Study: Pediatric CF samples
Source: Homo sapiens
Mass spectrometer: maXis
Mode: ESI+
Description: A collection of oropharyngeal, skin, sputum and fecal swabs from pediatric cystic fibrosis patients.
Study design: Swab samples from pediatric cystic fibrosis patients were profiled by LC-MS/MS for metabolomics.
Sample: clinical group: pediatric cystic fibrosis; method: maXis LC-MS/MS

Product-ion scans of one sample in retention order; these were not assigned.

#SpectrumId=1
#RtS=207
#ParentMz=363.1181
#ProductMz  Height
363.1197  185
361.0945  72
307.0869  89
303.0950  78
289.0644  87
273.0883  173
235.0826  93
219.0128  71
203.1072  91
201.0673  74
189.0901  229
175.0732  123
164.0752  301
163.0735  326
158.9932  97
149.0601  70
138.0598  166
137.0565  999
134.9920  73
133.0611  116
105.0287  128
98.9710  157

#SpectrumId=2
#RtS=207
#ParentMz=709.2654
#ProductMz  Height
709.2658  999
626.2291  12
547.2113  21
496.3081  10
366.1383  90
365.1335  267
363.1168  55
361.0953  11
345.1442  10
344.1096  11
329.1564  14
328.1599  11
327.1605  21
297.1381  10
296.1352  23
273.0925  28
243.0927  12
203.1018  12
163.0722  13
138.0564  15
137.0589  18
103.0354  11

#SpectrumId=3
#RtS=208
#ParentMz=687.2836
#ProductMz  Height
685.2684  44
569.3243  41
345.1638  79
328.1579  113
327.1539  575
325.1605  50
296.1334  94
295.1299  820
263.1011  52
221.1140  55
203.1033  126
189.0860  166
165.0894  73
164.0737  133
163.0715  901
151.0714  138
147.0769  41
145.0527  67
138.0590  191
137.0553  999
133.0604  176
131.0446  52

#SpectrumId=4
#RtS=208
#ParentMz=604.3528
#ProductMz  Height
591.3771  133
588.3290  151
587.3350  286
366.1314  117
365.1328  511
337.1060  121
287.1490  179
265.1391  112
261.1285  105
261.1036  147
243.1208  151
177.1084  456
173.0816  100
155.0684  298
137.0562  215
133.0818  999
129.0502  201
125.0570  98
113.0561  99
111.0404  221
99.0391  377
89.0562  458

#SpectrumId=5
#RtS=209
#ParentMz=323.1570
#ProductMz  Height
227.0662  38
215.1061  32
201.0433  60
193.0624  32
182.0771  43
166.0745  34
165.0751  69
164.1057  45
164.0672  503
140.0662  82
138.0848  60
137.0750  104
137.0573  43
136.0983  67
136.0716  999
124.0727  196
122.0605  35
109.0586  31
108.0771  56
91.0507  31
81.0462  33

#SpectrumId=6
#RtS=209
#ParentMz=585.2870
#ProductMz  Height
585.2858  999
583.3027  51
579.2847  10
522.2905  10
482.2613  10
477.7361  11
363.1192  18
359.0598  10
339.1811  22
337.1043  17
334.0891  16
266.0798  14
265.1353  10
260.1173  11
252.0789  10
249.1100  10
239.1457  12
225.0557  12
209.1115  11
182.0765  17
137.0583  11
133.0811  21

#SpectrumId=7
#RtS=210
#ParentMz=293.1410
#ProductMz  Height
293.1402  999
291.1020  138
277.0943  764
271.1289  493
251.0771  493
249.1150  121
233.0637  415
227.1025  143
225.1017  177
218.0902  174
207.0486  445
205.0362  179
203.0728  119
197.0093  158
196.0822  150
189.0762  178
189.0411  194
183.0718  204
181.0390  125
177.0677  142
161.0673  128
109.0597  175

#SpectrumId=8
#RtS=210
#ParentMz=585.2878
#ProductMz  Height
585.2872  999
583.2921  163
567.2966  26
527.7845  31
405.0383  26
401.0959  33
377.0758  26
359.1775  25
345.1385  31
338.1091  34
337.1052  112
271.1514  25
267.1537  57
251.1281  36
249.1095  69
201.1226  32
200.9960  26
183.1141  37
163.0414  44
137.0529  31
126.0533  27
102.0481  26

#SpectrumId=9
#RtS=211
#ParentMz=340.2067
#ProductMz  Height
338.1683  140
338.1296  95
338.1013  316
316.1607  161
256.0525  111
238.0897  96
217.0831  97
215.0208  94
206.0496  106
189.0895  93
187.1573  104
181.0484  188
177.0582  123
163.0727  439
158.0802  104
147.9119  92
144.0735  94
134.0963  93
130.0884  95
105.0283  999
101.0189  98
89.0607  140

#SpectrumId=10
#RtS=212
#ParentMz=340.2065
#ProductMz  Height
338.1039  201
337.6658  100
337.1751  103
308.1301  94
280.0712  134
267.1500  244
251.0776  104
234.0790  94
233.0637  91
219.1370  111
195.0600  99
177.1066  130
163.1396  92
163.0739  999
137.0509  150
136.0393  122
134.0868  91
133.0825  397
105.0287  572
100.0477  97
86.0901  98
80.0480  108

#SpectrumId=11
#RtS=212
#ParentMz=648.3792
#ProductMz  Height
635.3806  72
631.3497  77
338.1049  142
337.1022  999
177.1079  102
155.0667  58
149.0552  102
133.0820  161
89.0551  54

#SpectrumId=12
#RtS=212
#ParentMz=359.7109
#ProductMz  Height
331.1763  36
321.1194  40
273.1187  59
255.1063  35
253.0809  40
252.0777  45
249.1125  40
245.0862  46
233.0762  39
225.0942  37
221.1346  36
218.0953  50
195.1171  35
189.0412  44
181.0464  87
177.1048  62
164.0771  174
163.0720  999
133.0830  120
106.0314  65
105.0292  523
89.0536  66

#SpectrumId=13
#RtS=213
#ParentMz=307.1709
#ProductMz  Height
305.1428  779
262.1138  289
261.1136  238
260.1007  250
249.1060  431
243.1038  371
219.0836  232
217.0872  628
192.0518  213
191.0769  424
188.0948  422
181.0465  215
177.1075  243
175.0633  286
173.0676  426
167.0869  248
166.0779  999
162.1094  241
147.0453  497
144.0676  577
133.0807  263
89.0544  323

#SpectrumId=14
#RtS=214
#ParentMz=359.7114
#ProductMz  Height
357.1366  66
321.1287  59
315.1566  84
313.1155  54
277.0932  115
260.1028  65
245.1309  70
218.0932  77
196.0807  85
189.0367  53
181.0463  110
177.1074  101
166.0801  51
164.0767  75
163.0711  999
147.0379  51
137.0549  58
133.0814  348
121.0935  56
106.0325  54
105.0304  662
89.0551  79

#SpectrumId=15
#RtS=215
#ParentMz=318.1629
#ProductMz  Height
316.1603  306
316.1042  192
315.6594  953
283.0453  248
277.0894  226
251.0778  219
249.1065  461
243.0870  396
187.0680  363
185.1255  185
159.0926  249
153.0137  216
151.0622  239
150.0567  999
149.0581  703
136.0726  229
134.9944  233
123.0414  239
110.9712  221
106.0312  379
105.0249  238
91.0481  201

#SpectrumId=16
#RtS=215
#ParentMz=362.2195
#ProductMz  Height
360.1828  55
359.6824  76
337.1673  108
234.0433  42
233.0660  39
182.0772  45
181.0823  62
181.0452  128
180.0625  74
166.0107  41
164.0777  109
163.0721  999
162.0663  43
159.0966  39
148.0731  40
134.0854  47
133.0823  175
131.0640  42
106.0304  52
105.0292  465
89.0553  53
87.0371  53

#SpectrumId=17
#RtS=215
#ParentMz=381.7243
#ProductMz  Height
380.2112  189
379.6764  174
379.1738  229
359.1786  373
303.1342  170
301.1281  189
297.1136  152
277.0925  163
249.1079  615
240.1118  257
233.0684  314
218.0962  196
217.1006  198
201.0818  223
196.0808  269
189.0396  168
177.1084  999
173.0952  213
136.0737  149
133.0825  994
131.0672  197
89.0556  661

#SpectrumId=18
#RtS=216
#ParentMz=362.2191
#ProductMz  Height
360.1800  146
359.6813  198
338.1764  39
287.1407  36
275.1575  44
250.0796  38
226.0258  35
204.1001  48
182.0518  46
181.0436  83
180.0616  47
177.1117  61
173.0863  47
164.0767  81
163.0718  999
133.0816  196
123.0440  37
121.0634  35
119.0879  58
106.0314  78
105.0279  592
89.0560  143

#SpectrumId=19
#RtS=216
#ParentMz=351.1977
#ProductMz  Height
191.0785  120
162.0345  34
161.0418  80
160.0395  999
114.0333  241

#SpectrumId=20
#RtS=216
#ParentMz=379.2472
#ProductMz  Height
363.0773  191
359.1842  207
331.1734  261
327.1338  206
301.1292  266
284.1339  168
283.1198  190
277.0889  213
261.1254  186
251.0873  184
249.1148  234
240.1074  310
221.1383  175
196.0838  163
181.0830  186
181.0464  289
177.1108  698
149.0551  218
133.0811  999
102.0625  310
89.0536  658
80.0496  216

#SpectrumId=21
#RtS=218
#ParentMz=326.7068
#ProductMz  Height
325.1956  537
306.1564  178
305.1452  217
283.1152  166
261.1154  412
257.0765  173
235.0994  283
218.1349  177
217.0942  281
192.8918  152
191.0732  353
188.0932  429
177.1118  685
173.0699  313
166.0802  359
163.0342  177
144.0643  634
135.0769  160
133.0831  999
105.0303  204
89.0548  523
80.0483  157

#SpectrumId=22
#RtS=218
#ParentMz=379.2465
#ProductMz  Height
359.1773  414
301.1279  158
283.1722  203
283.1189  130
278.1391  114
277.0904  313
249.1098  130
239.0830  145
233.0735  162
221.1345  287
211.1224  119
207.0582  202
196.0794  222
187.1446  135
177.1089  415
152.0735  110
137.0535  115
133.0820  999
131.0674  127
105.0302  137
99.0396  114
89.0547  586

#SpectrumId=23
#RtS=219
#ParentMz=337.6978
#ProductMz  Height
321.1168  212
315.6598  366
315.1551  788
295.1030  188
293.1409  243
287.1389  165
277.0929  904
251.0766  404
249.1065  165
240.1089  197
233.0700  374
227.0994  162
218.0957  469
196.0818  330
177.1098  529
174.0741  173
161.0591  387
144.0733  197
133.0817  999
105.0290  141
89.0554  545
80.0482  170

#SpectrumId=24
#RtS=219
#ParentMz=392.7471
#ProductMz  Height
391.2018  81
360.6888  53
360.1808  54
359.8087  53
359.6790  101
359.1786  105
287.1287  55
283.1737  81
277.0901  52
262.1543  92
260.1473  999
219.0929  54
214.0613  52
204.0587  51
199.0901  54
181.0441  62
177.1163  133
177.0506  70
149.0560  92
133.0822  453
89.0545  123
87.0434  57

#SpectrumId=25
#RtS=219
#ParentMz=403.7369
#ProductMz  Height
401.1927  136
391.1914  190
382.1998  99
381.2006  456
375.1953  113
359.1884  88
347.1674  111
285.1073  97
283.1733  260
277.0981  131
265.1616  117
262.1188  105
251.0780  128
240.1081  124
239.1473  177
221.1325  275
181.0477  119
177.1085  678
144.0742  105
133.0816  999
89.0558  394
87.0361  105

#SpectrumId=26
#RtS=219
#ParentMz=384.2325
#ProductMz  Height
382.6904  185
382.1943  269
381.6970  303
381.1928  245
360.1857  99
359.6869  230
359.1792  112
305.1368  103
248.1058  102
247.1048  187
239.1426  103
221.1369  225
204.0817  101
180.0949  130
178.1085  110
177.1087  369
149.0547  128
133.0818  999
133.0239  124
131.0653  168
89.0540  524
80.0520  108

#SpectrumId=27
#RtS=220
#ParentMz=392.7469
#ProductMz  Height
391.1911  124
373.2041  105
360.1852  164
359.1765  286
347.1690  115
285.1214  184
283.1684  208
277.0927  250
260.1931  107
260.1459  961
259.1215  112
248.1520  99
211.0291  121
189.0912  143
181.0497  138
177.1654  99
177.1066  635
177.0497  125
134.0847  117
133.0815  999
131.0671  127
89.0568  327

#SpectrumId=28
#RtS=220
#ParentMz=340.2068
#ProductMz  Height
338.1726  457
338.1024  588
319.1050  250
317.0826  358
299.0662  243
256.0656  202
239.0187  253
233.0616  198
217.0191  214
215.0221  737
197.0533  221
183.0996  197
181.0426  505
177.1079  230
163.0718  839
161.0618  213
160.9876  243
133.0809  558
109.0245  209
105.0305  999
89.0545  427
80.0506  414

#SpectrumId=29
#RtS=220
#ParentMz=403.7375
#ProductMz  Height
401.1960  132
393.2078  116
381.1965  131
379.6908  118
337.1606  114
331.1725  101
301.0950  125
287.1495  123
285.1132  98
283.1689  255
261.1261  98
240.1115  105
233.0702  170
217.0949  94
177.1094  596
167.0651  107
166.0874  137
151.0894  128
144.0719  152
133.0823  999
124.0761  154
89.0551  789

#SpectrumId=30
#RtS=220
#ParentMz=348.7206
#ProductMz  Height
333.1850  212
306.2003  363
283.1129  238
265.1685  206
261.1116  243
260.0650  196
245.1031  213
243.0979  324
215.0172  354
207.1276  249
202.0997  250
191.1020  270
178.1211  193
177.1090  967
160.0357  428
144.0637  272
137.0535  336
133.0824  999
124.0788  354
123.1095  203
102.0648  203
89.0545  987

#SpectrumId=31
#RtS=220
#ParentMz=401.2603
#ProductMz  Height
399.3066  117
381.1969  173
375.1969  61
303.1421  84
283.1710  105
277.0920  65
271.1262  75
259.1131  83
251.0797  63
240.1085  82
239.1448  141
218.0951  115
215.0203  64
211.0844  61
177.1086  454
151.0947  80
144.0751  83
133.0809  999
131.0661  70
107.0656  94
99.0390  67
89.0548  294

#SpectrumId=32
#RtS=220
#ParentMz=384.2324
#ProductMz  Height
382.6901  144
382.4193  89
382.1896  999
381.6967  470
381.1914  228
359.6800  97
285.1182  129
279.1088  114
262.1273  104
223.0832  98
221.1363  118
219.0944  149
212.0136  91
208.0569  102
195.0567  86
177.1094  462
144.0733  124
137.0562  104
134.0841  155
133.0834  649
89.0535  504
73.0283  93

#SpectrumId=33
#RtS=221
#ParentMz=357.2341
#ProductMz  Height
337.6711  350
337.1661  745
283.1712  178
277.0944  256
262.1204  273
251.0802  169
240.1099  214
239.1469  156
233.0651  331
221.1348  243
215.0211  245
207.0534  147
197.0126  180
196.0825  285
181.0434  177
177.1095  565
163.0720  682
149.0588  144
133.0814  911
105.0290  489
89.0553  999
80.0481  149

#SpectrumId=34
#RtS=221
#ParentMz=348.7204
#ProductMz  Height
331.1751  72
305.1343  88
287.1508  73
283.1719  72
269.0721  63
261.1162  111
250.1585  76
243.1114  89
239.1442  101
235.0944  80
188.0934  70
177.1097  441
166.0795  162
160.0396  134
151.0670  64
144.0655  86
134.0865  83
133.0822  999
120.0756  63
102.0639  68
89.0541  654
87.0394  119

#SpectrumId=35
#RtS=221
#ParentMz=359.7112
#ProductMz  Height
337.6680  197
337.1693  595
321.1276  106
315.1580  137
277.0919  281
262.1192  186
251.0748  303
240.1096  213
233.0669  252
221.1334  188
218.0950  134
207.0470  183
196.0820  214
181.0443  153
177.1097  531
174.0727  128
163.0715  660
134.0855  114
133.0820  999
105.0288  486
102.0639  155
89.0552  414

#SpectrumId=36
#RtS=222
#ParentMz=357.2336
#ProductMz  Height
355.2804  79
337.6666  131
337.1660  428
321.1198  176
315.1527  113
277.0954  221
251.0771  180
240.1102  155
233.0665  112
221.1349  205
215.0206  65
196.0850  143
177.1095  428
174.0708  116
163.0719  131
161.0607  64
146.0893  70
133.0822  999
131.0667  69
105.0289  304
102.0644  104
89.0544  380

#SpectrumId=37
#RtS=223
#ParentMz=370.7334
#ProductMz  Height
337.1003  86
325.1201  99
307.0974  113
305.0788  87
297.1042  98
293.0814  103
265.0810  144
229.0309  68
219.0641  93
201.0512  999
191.0719  114
177.1093  280
173.0510  85
166.0817  176
149.0588  129
137.0555  203
133.0821  830
124.0757  93
122.0556  80
111.0667  83
105.0287  104
89.0545  289

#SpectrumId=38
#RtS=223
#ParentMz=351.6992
#ProductMz  Height
349.1628  182
305.1396  292
297.1153  225
287.1488  196
273.1122  187
261.1132  233
251.0769  207
235.0968  185
229.0354  222
215.0200  184
197.0072  231
188.0926  283
173.0743  204
171.0947  188
169.0426  194
166.0823  309
160.0377  999
155.0529  295
147.0434  199
144.0687  364
133.0815  854
89.0551  419

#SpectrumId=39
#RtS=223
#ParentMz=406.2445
#ProductMz  Height
404.2020  999
403.7085  319
403.2098  179
381.1955  128
325.1046  141
323.0850  110
283.1763  193
247.0820  128
239.1512  116
219.0595  141
201.0523  126
179.0648  125
177.1092  606
167.0674  277
164.0983  128
147.0385  194
144.0713  160
133.0834  948
124.0765  150
119.0456  120
102.0628  175
89.0549  585

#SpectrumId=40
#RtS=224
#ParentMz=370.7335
#ProductMz  Height
349.1738  90
329.0883  80
325.1048  129
310.0821  77
305.0785  83
297.1104  119
293.0802  93
282.0864  85
239.1487  97
215.0204  75
207.0607  102
201.0523  999
188.0964  124
177.1082  377
166.0791  168
147.0402  91
144.0660  86
137.0559  173
133.0821  986
102.0636  168
89.0551  718
87.0398  115

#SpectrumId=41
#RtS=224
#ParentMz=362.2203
#ProductMz  Height
337.1558  58
283.1685  66
247.0866  67
231.0659  67
229.0331  57
215.0195  108
182.0529  73
181.0470  86
177.1080  366
164.0743  175
163.0729  999
155.0960  103
150.0633  99
137.0576  61
134.0857  60
133.0824  859
128.0498  64
109.0972  83
106.0309  60
105.0298  891
89.0543  220
87.0397  100

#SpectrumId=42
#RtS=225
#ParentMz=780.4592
#ProductMz  Height
780.4622  172
767.4648  358
764.4379  94
763.4329  259
374.2090  75
305.1582  160
283.1744  57
267.1783  45
265.1638  86
221.1353  183
219.1199  100
217.1025  53
199.0946  87
195.1205  52
177.1086  671
175.0924  107
173.0784  49
155.0689  95
134.0877  49
133.0815  999
131.0659  117
89.0554  171

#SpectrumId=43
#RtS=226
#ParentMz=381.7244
#ProductMz  Height
365.1463  64
359.6815  91
359.1791  195
337.1638  55
287.1461  47
283.1733  112
277.0927  65
262.1219  62
251.0739  48
240.1102  94
239.1464  61
233.0650  108
221.1328  134
218.0974  108
178.1139  57
177.1080  492
174.0697  53
144.0710  46
134.0854  93
133.0822  999
102.0634  64
89.0542  454

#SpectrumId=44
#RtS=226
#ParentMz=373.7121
#ProductMz  Height
350.1755  128
349.1654  103
305.1450  112
287.1589  122
277.0854  135
265.0845  169
261.1171  213
255.1280  118
240.0722  112
232.1210  109
201.0537  255
189.1206  94
189.0936  137
177.1078  360
166.0806  245
149.0551  294
146.0951  99
144.0669  211
133.0831  999
131.0606  274
89.0540  753
87.0398  109

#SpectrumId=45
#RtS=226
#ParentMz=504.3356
#ProductMz  Height
501.2610  145
487.3153  116
425.2165  238
413.1974  116
381.1959  121
303.0731  121
265.1379  585
265.0909  120
261.1091  211
251.0791  131
226.1501  239
225.1535  128
211.1628  143
191.0434  114
177.1046  360
161.1155  117
145.1023  136
137.0551  331
133.0829  556
129.0983  132
117.0868  999
89.0535  480

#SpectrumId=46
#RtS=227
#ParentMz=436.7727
#ProductMz  Height
435.2205  79
427.2170  68
414.6961  113
414.1896  77
404.2052  92
403.7040  182
403.2072  392
331.1701  103
306.1453  76
283.1708  118
265.1614  71
239.1454  124
221.1364  140
177.1091  696
167.0636  69
166.0793  99
134.0846  92
133.0809  999
131.0663  73
102.0639  93
89.0551  254
87.0396  76

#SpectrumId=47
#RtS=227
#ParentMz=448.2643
#ProductMz  Height
437.2302  50
435.2158  49
425.2180  45
403.2171  42
347.1608  53
287.1392  45
283.1714  241
265.1662  51
261.1313  42
239.1460  93
222.1349  44
221.1340  165
177.1088  547
175.0931  89
166.0846  52
144.0731  90
137.0552  98
134.0837  68
133.0819  999
133.0437  55
124.0792  68
89.0557  286

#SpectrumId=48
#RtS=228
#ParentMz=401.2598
#ProductMz  Height
381.6954  67
381.1940  118
327.2002  39
283.1736  113
277.0917  44
265.1618  42
262.1204  46
240.1080  50
239.1479  55
221.1357  139
178.1128  37
177.1090  457
166.0831  38
155.0964  46
146.0901  38
134.0855  58
133.0819  999
131.0671  47
124.0770  66
102.0630  102
89.0549  369
87.0416  38

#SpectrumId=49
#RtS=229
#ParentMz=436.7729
#ProductMz  Height
414.6974  75
414.1940  133
403.7077  212
403.2054  699
392.1748  55
284.1386  75
283.1720  162
277.0936  54
262.1190  117
251.0769  66
239.1477  102
233.0664  51
221.1341  168
219.1197  53
178.1118  64
177.1094  645
167.0649  80
134.0861  57
133.0821  999
124.0763  84
102.0645  82
89.0545  264

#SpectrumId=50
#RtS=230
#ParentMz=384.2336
#ProductMz  Height
343.1037  89
335.1318  80
301.1270  90
283.1696  183
276.0952  82
273.1077  98
263.1295  410
251.1190  84
245.1133  194
241.1134  80
239.1506  279
233.0843  99
229.0354  89
217.1157  80
195.0492  113
177.1086  417
149.0599  85
133.0813  999
121.0938  94
102.0642  89
89.0565  599
87.0397  115

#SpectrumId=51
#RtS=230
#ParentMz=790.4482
#ProductMz  Height
790.4488  999
786.4858  15
769.4589  15
451.2481  13
446.1883  18
445.1815  58
339.1036  20
287.0553  15
177.1134  23
177.0516  32
134.0854  13
133.0848  16

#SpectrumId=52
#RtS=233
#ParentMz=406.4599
#ProductMz  Height
404.3955  52
315.3617  56
283.3195  113
282.2892  48
274.2983  59
272.2888  171
269.2017  59
253.2022  52
239.2715  116
221.2515  143
219.2239  51
180.1915  47
177.2021  396
134.1520  62
133.1530  742
131.1296  55
124.1403  128
117.1491  68
102.1168  308
89.1024  999
87.0852  113
80.0914  54

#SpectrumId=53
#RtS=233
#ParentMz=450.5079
#ProductMz  Height
448.9725  83
448.4711  204
447.9697  626
447.4659  551
391.3954  55
309.3502  52
283.3205  207
239.2697  110
221.2512  178
218.2120  73
210.2238  66
199.1967  55
188.1975  91
178.2064  73
177.2014  618
166.1727  146
144.1478  129
134.1537  74
133.1519  999
131.1335  75
124.1423  95
89.1012  446

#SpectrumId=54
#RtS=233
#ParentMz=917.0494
#ProductMz  Height
917.0487  958
902.0162  41
901.0130  166
900.0146  359
617.6991  36
529.6001  53
485.5508  63
397.4508  50
353.4001  88
309.3513  115
283.3206  65
265.3015  102
239.2712  45
221.2518  244
219.2365  121
177.2021  691
175.1846  137
134.1549  92
133.1518  999
131.1348  95
89.1019  199
87.0851  54

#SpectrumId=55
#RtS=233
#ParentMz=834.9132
#ProductMz  Height
834.9133  999
833.2239  47
832.7322  43
650.4713  19
649.5651  25
647.4871  17
622.6669  22
605.7176  17
603.5089  18
596.3807  17
543.4592  18
450.4755  20
447.9673  27
401.3531  18
355.3021  21
349.3106  18
177.1990  24
137.1264  22
133.1506  22
97.1129  17
90.1052  17
87.0867  20

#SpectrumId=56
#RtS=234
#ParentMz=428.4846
#ProductMz  Height
283.3203  99
239.2720  57
221.2514  86
180.1920  33
178.2065  33
177.2013  376
159.1806  30
146.1661  32
142.1637  31
134.1563  75
133.1520  999
131.1346  57
124.1425  154
117.1486  45
111.1268  38
102.1157  144
89.1017  468
87.0848  67
80.0924  103

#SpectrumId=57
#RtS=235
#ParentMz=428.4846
#ProductMz  Height
425.9461  59
283.3189  104
263.2187  65
239.2713  111
233.1935  55
232.1914  106
221.2545  104
219.2283  48
195.2244  53
180.1938  85
177.2017  333
159.1835  49
146.1661  62
134.1541  43
133.1516  999
124.1407  136
113.1168  58
102.1169  186
90.1055  42
89.1017  748
87.0824  87
80.0926  79

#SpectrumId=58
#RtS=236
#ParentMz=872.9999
#ProductMz  Height
872.9987  880
857.9693  53
856.9686  196
855.9608  396
485.5475  40
441.4977  57
397.4536  65
353.4005  76
327.3729  61
309.3492  114
283.3220  61
265.3020  72
221.2513  249
219.2358  110
178.2068  65
177.2014  658
175.1861  105
134.1553  75
133.1519  999
131.1345  44
89.1015  177
87.0869  74

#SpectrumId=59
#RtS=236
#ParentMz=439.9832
#ProductMz  Height
439.9774  169
437.4710  232
435.4410  90
287.2940  107
283.3191  185
239.2724  192
233.1974  93
232.2425  231
221.2502  92
217.2090  90
188.1931  257
178.2039  107
177.2030  658
166.1697  157
147.1191  102
144.1449  136
133.1520  999
124.1413  169
117.1503  90
102.1174  205
89.1016  340
87.0855  115

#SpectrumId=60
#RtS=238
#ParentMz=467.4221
#ProductMz  Height
327.2831  41
309.2702  32
283.2472  173
265.2298  44
239.2080  58
221.1927  246
199.1723  70
195.1726  44
188.1495  55
178.1595  76
177.1556  503
175.1398  54
166.1350  50
155.1354  87
146.1286  34
144.1109  59
134.1215  118
133.1169  999
131.1016  52
124.1099  93
102.0894  44
89.0786  266

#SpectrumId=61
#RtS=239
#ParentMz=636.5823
#ProductMz  Height
636.5799  118
635.0193  66
634.5051  311
634.0044  886
633.5004  937
494.3956  78
337.1878  65
327.2927  93
323.2380  84
303.2232  71
243.1798  63
232.1803  66
221.1923  157
205.1949  74
177.1538  407
161.1579  113
147.0780  89
133.1180  999
131.1026  112
117.1183  477
89.0783  152
87.0620  97

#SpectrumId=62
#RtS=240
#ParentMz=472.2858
#ProductMz  Height
283.1726  104
265.1620  30
263.1227  40
261.1073  108
239.1465  87
233.0748  59
221.1363  104
177.1087  396
175.0933  34
155.0959  55
146.0901  59
134.0853  49
133.0817  999
131.0653  39
124.0766  74
117.0880  33
111.0689  55
102.0624  147
89.0547  332
87.0380  40
80.0504  55

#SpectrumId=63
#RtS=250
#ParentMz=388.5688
#ProductMz  Height
363.2396  81
325.0879  97
284.1782  84
239.1467  96
239.0886  106
208.1050  90
207.0488  119
201.1616  84
179.0636  91
177.1095  232
167.0766  101
145.0471  100
137.0588  104
133.0811  999
131.0678  107
126.0614  84
124.0769  235
122.0520  168
102.0645  191
97.0582  91
89.0534  162
87.0382  254
